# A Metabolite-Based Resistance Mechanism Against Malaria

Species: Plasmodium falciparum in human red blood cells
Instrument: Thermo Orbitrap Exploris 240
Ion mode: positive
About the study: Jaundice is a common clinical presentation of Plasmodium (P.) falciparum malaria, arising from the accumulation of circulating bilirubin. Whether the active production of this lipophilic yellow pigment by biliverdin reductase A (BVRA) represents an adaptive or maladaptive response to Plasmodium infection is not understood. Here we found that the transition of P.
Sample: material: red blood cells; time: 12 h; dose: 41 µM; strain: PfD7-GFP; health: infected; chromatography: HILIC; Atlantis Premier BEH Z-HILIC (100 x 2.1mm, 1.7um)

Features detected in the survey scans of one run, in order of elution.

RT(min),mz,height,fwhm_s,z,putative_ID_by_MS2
0.03,74.096,1.2e7,3,-,
0.04,74.096,1.7e7,3,-,
0.35,74.096,2.7e6,5,-,
0.43,74.096,2.1e6,4,-,
0.50,74.096,1.9e6,6,-,
0.64,74.096,2.4e6,4,-,
0.70,74.096,2.5e6,16,-,
0.72,708.510,9.3e5,5,1,
0.75,350.326,4.8e6,5,1,
0.75,333.299,1.5e6,5,1,
0.75,378.357,1.3e6,5,1,
0.75,336.310,1.1e6,5,1,
0.75,394.352,9.8e5,5,1,C21H48NO5+
0.78,329.149,1.7e6,5,1,C18H21N2O4+
0.78,294.227,1.2e6,5,1,
0.78,277.200,7.6e5,5,1,C14H29O5+
0.78,322.258,6.6e5,5,1,
0.81,361.175,4.6e6,5,1,
0.82,166.086,2.2e6,5,1,C9H12NO2+
0.82,228.195,1.9e6,5,1,C13H26NO2+
0.82,80.049,6.1e5,9,-,
0.84,244.190,3.1e6,5,1,C13H26NO3+
0.84,226.180,2.4e6,5,1,
0.84,309.227,1.7e6,4,1,C15H33O6+
0.84,212.091,1.3e6,4,1,
0.84,326.253,6.6e5,4,1,
0.86,248.107,9.5e5,4,1,C17H14NO+
0.87,251.185,2.7e6,4,1,
0.87,256.118,1.8e6,5,1,C12H18NO5+
0.87,299.138,9.7e5,5,1,C17H19N2O3+
0.87,196.096,8.2e5,5,1,C10H14NO3+
0.87,331.165,6.2e5,5,1,
0.87,316.117,6.1e5,4,-,
0.89,333.144,4.1e6,6,1,C17H21N2O5+
0.89,315.133,3.9e6,8,1,C17H19N2O4+
0.89,426.357,3.6e6,5,1,C25H48NO4+
0.89,98.096,3.6e6,7,-,C6H12N+
0.89,428.373,3.3e6,6,1,
0.89,317.113,8.8e5,4,1,
0.89,414.357,6.9e5,5,1,C24H48NO4+
0.90,400.341,3.3e6,6,1,C23H46NO4+
0.90,301.118,1.4e6,6,1,
0.90,243.206,7.7e5,4,-,C13H27N2O2+
0.90,210.112,6.5e5,6,1,C11H16NO3+
0.90,424.341,6.2e5,6,1,C25H46NO4+
0.92,347.160,3.5e6,4,1,C18H23N2O5+
0.92,288.289,3.0e6,5,1,
0.92,615.179,2.3e6,5,1,
0.92,226.107,1.6e6,4,-,C11H16NO4+
0.92,314.217,9.9e5,4,-,
0.92,270.191,9.8e5,4,-,C11H24O6 [M+NH4]+
0.92,298.186,7.6e5,5,1,
0.93,172.206,2.8e6,3,-,C11H26N+
0.93,244.263,1.3e6,4,-,C15H34NO+
0.93,214.253,1.1e6,4,1,
0.93,200.237,1.0e6,4,-,C13H30N+
0.93,520.331,9.7e5,4,-,
0.93,564.358,8.5e5,4,-,C24H50O13 [M+NH4]+
0.93,198.076,6.1e5,3,-,
0.93,361.139,6.1e5,6,1,
0.95,239.149,1.9e7,4,1,C10H23O6+
0.95,300.201,1.8e7,4,1,C12H26O7 [M+NH4]+
0.95,195.122,1.8e7,3,1,
0.95,256.175,7.6e6,4,1,
0.95,283.175,6.5e6,4,1,
0.95,344.227,4.5e6,4,-,C14H30O8 [M+NH4]+
0.95,529.398,3.2e6,3,1,
0.95,319.128,2.5e6,4,1,C16H19N2O5+
0.95,131.162,2.3e6,3,-,
0.95,114.091,2.2e6,5,1,
0.95,496.339,1.8e6,3,-,LPC 16:0; C24H50NO7P [M+H]+
0.95,388.254,1.7e6,4,-,
0.95,186.221,1.6e6,3,-,C12H28N+
0.95,432.280,1.4e6,4,-,C18H42NO10+
0.95,284.206,1.3e6,4,1,
0.95,277.104,1.3e6,4,-,
0.95,261.130,1.2e6,3,-,
0.95,476.306,1.1e6,3,-,
0.95,212.149,1.0e6,3,-,
0.95,480.344,9.8e5,3,1,C24H51NO6P+
0.95,524.370,8.7e5,3,1,LPC 18:0; C26H54NO7P [M+H]+
0.95,233.078,8.0e5,8,-,
0.95,302.102,6.8e5,4,1,
0.95,482.360,6.3e5,3,-,
0.96,130.159,6.1e6,6,-,
0.96,184.985,1.1e6,8,-,
0.96,111.091,1.1e6,6,-,
1.01,841.333,8.5e5,4,-,
1.01,797.053,7.4e5,4,-,
1.01,757.351,6.5e5,4,-,
1.01,841.277,6.4e5,4,-,
1.01,797.211,6.4e5,4,-,
1.01,841.166,6.3e5,4,-,
1.01,796.947,6.3e5,5,-,
1.01,797.264,6.2e5,4,-,
1.01,757.251,6.0e5,4,-,
1.03,217.104,1.3e6,4,1,
1.03,797.106,6.5e5,5,-,
1.04,182.081,1.7e6,16,1,C9H12NO3+
1.04,150.055,1.1e6,16,1,C8H8NO2+
1.06,240.180,2.3e6,11,1,
1.06,79.021,1.8e6,3,-,
1.09,74.096,4.0e6,4,-,
1.10,79.021,1.5e7,4,-,
1.10,74.096,4.1e6,4,-,
1.12,79.021,1.5e7,4,-,
1.13,79.021,1.6e7,4,-,
1.16,79.021,2.2e7,4,1,
1.16,74.096,5.1e6,8,-,
1.16,111.091,9.7e5,8,-,C6H11N2+
1.21,79.021,3.3e7,4,1,
1.21,111.091,1.1e6,6,-,C6H11N2+
1.22,80.024,9.9e5,5,1,
1.24,79.021,4.4e7,4,1,
1.26,74.096,5.0e6,15,-,
1.26,123.055,8.2e5,10,-,C6H7N2O+
1.29,79.021,5.5e7,6,1,
1.29,79.021,5.4e7,4,1,
1.33,74.096,4.7e6,4,-,
1.38,332.331,4.2e6,26,1,C23H42N [M]+
1.38,304.299,2.0e6,25,1,C21H38N [M]+
1.38,300.201,1.3e6,6,1,
1.39,258.097,2.1e6,4,-,C11H16NO6+
1.39,400.341,8.8e5,4,1,C23H46NO4+
1.39,426.357,6.3e5,4,1,
1.39,347.160,6.0e5,4,-,
1.41,130.159,5.1e6,4,1,
1.41,239.149,3.4e6,5,1,
1.41,256.175,1.3e6,5,1,
1.41,284.206,1.2e6,5,1,
1.43,74.096,3.1e6,6,-,
1.44,195.122,6.5e6,5,1,
1.44,240.180,2.9e6,5,1,
1.44,68.464,1.5e6,4,-,
1.46,80.024,1.5e6,5,-,
1.49,68.576,1.3e6,5,-,
1.50,707.238,1.2e6,7,1,
1.50,819.290,6.8e5,4,1,
1.52,616.175,9.8e7,15,1,
1.52,614.180,6.1e6,13,1,
1.52,68.464,4.1e6,14,-,
1.52,657.202,2.2e6,6,1,
1.52,700.136,1.5e6,11,1,
1.55,79.021,5.7e8,4,1,
1.55,694.189,3.5e7,6,1,
1.55,80.024,1.2e7,4,1,
1.55,123.055,8.7e6,4,1,
1.55,319.128,5.3e6,4,-,C16H19N2O5+
1.55,80.020,4.9e6,4,1,
1.55,301.118,2.9e6,4,-,C16H17N2O4+
1.55,361.139,2.8e6,4,1,C18H21N2O6+
1.55,692.194,2.3e6,5,1,
1.55,302.102,1.9e6,4,-,
1.55,97.039,1.8e6,4,-,C4H5N2O+
1.55,63.998,1.6e6,4,-,
1.55,159.031,1.2e6,4,-,
1.55,77.133,1.2e6,6,-,
1.55,175.086,8.3e5,4,-,
1.56,529.398,8.0e5,4,1,
1.56,60.044,6.2e5,12,-,
1.58,79.021,1.5e8,3,1,
1.59,684.163,1.5e6,39,1,C24H27FN9O14+
1.59,184.169,7.6e5,4,-,C11H22NO+
1.70,220.118,1.6e6,8,1,pantothenic acid; C9H17NO5 [M+H]+
1.70,299.080,1.1e6,6,1,
1.70,169.069,6.4e5,5,-,
1.73,79.021,3.7e7,16,1,
1.78,79.021,3.2e7,5,-,
1.79,68.464,1.7e6,5,-,
1.83,169.069,1.4e6,7,1,
1.84,74.096,1.4e6,4,-,
1.84,783.233,1.2e6,14,1,
1.84,60.044,8.6e5,5,-,
1.86,168.065,1.7e7,14,1,C8H10NO3+
1.86,150.055,3.5e6,14,1,C8H8NO2+
1.90,68.464,1.6e6,6,-,
1.90,60.044,8.5e5,6,-,
1.92,246.170,8.1e5,13,1,
1.93,180.081,2.1e6,10,1,
1.95,176.074,3.5e6,11,1,C7H14NO2S+
1.99,79.021,1.5e7,4,-,
2.06,68.464,1.3e6,35,-,
2.06,60.044,8.3e5,14,-,
2.07,79.021,1.2e7,9,-,
2.12,302.196,9.0e5,11,1,C15H28NO5+
2.19,79.021,9.3e6,5,-,
2.19,121.076,7.4e5,7,1,C7H9N2+
2.24,79.021,8.7e6,6,-,
2.24,170.081,4.6e6,15,1,C8H11NO3 [M+H]+
2.24,74.096,2.0e6,24,-,
2.32,136.062,6.8e5,12,1,C5H6N5+
2.35,74.096,3.2e6,6,1,
2.36,232.154,1.4e6,10,1,CAR 4:0; C11H21NO4 [M+H]+
2.39,79.021,6.8e6,4,-,
2.43,137.046,2.3e6,4,-,
2.43,118.122,1.4e6,6,-,N;N-Diethylethanolamine; C6H15NO [M+H]+
2.44,79.021,6.0e6,6,-,
2.49,74.096,3.4e6,13,-,
2.52,79.021,5.4e6,5,-,
2.55,137.046,5.2e7,6,-,
